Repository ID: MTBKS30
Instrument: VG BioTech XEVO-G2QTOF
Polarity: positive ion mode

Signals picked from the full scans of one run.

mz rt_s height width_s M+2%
85.084 60 2.8e1 4 -
111.008 80 2.8e1 8 -
121.064 111 9.3e2 2 -
163.037 144 6.0e2 3 -
89.039 146 3.9e1 5 -
117.032 162 7.0e1 7 -
117.032 172 5.9e1 6 -
145.027 173 1.5e2 6 -
177.051 173 1.4e2 6 -
89.038 173 5.4e1 6 -
604.217 181 1.6e2 2 -
164.037 189 5.4e1 5 -
284.126 231 1.1e3 1 -
121.065 234 2.2e2 5 -
315.143 238 2.6e2 6 -
634.217 280 1.0e2 1 -
122.027 280 3.4e1 2 -
509.184 280 3.9e2 3 -
630.206 281 2.8e2 3 -
649.226 281 4.2e2 2 -
509.179 284 5.6e2 3 -
633.219 287 1.2e2 5 -
835.277 290 4.1e2 3 -
527.182 303 1.1e2 2 -
608.149 304 2.5e2 3 -
492.177 304 7.7e1 2 -
463.169 304 5.4e1 5 -
509.181 305 4.0e2 5 -
510.195 306 1.2e2 3 -
475.179 317 1.4e2 4 -
591.152 318 1.1e3 7 -
511.194 318 2.7e2 3 -
499.195 326 8.2e1 5 -
545.198 328 2.8e2 7 -
481.189 328 1.1e2 4 -
527.187 329 2.2e2 8 -
527.200 329 1.5e2 7 -
481.180 330 8.4e1 6 -
509.178 335 5.1e2 2 -
493.185 350 1.3e2 7 -
1137.367 351 1.6e3 5 -
483.201 351 1.5e3 7 6
529.211 351 1.2e3 5 8
1021.390 351 3.1e2 4 -
1039.411 351 2.8e2 5 -
1140.371 351 1.6e2 4 -
511.197 351 4.9e2 8 -
1039.392 351 2.3e2 6 -
512.195 351 1.5e2 8 -
609.159 351 1.2e2 5 -
1119.381 352 2.0e1 6 -
1022.421 353 9.1e1 7 -
465.224 358 5.0e1 2 -
563.200 359 1.5e2 2 -
493.185 398 8.9e2 4 -
510.181 398 1.4e2 3 -
149.021 447 2.4e2 4 -
284.266 656 5.3e1 5 -
108.903 704 5.7e1 6 -
149.932 707 9.3e1 6 -
149.925 710 3.9e1 6 -
149.930 727 1.9e2 14 -
147.928 735 2.6e2 3 -
149.932 750 1.6e2 6 -
149.928 753 1.5e2 5 -
106.904 758 4.4e1 10 -
147.930 760 1.3e2 5 -
149.929 763 2.1e2 3 -
141.957 795 1.6e2 10 -
113.965 812 6.0e1 6 -
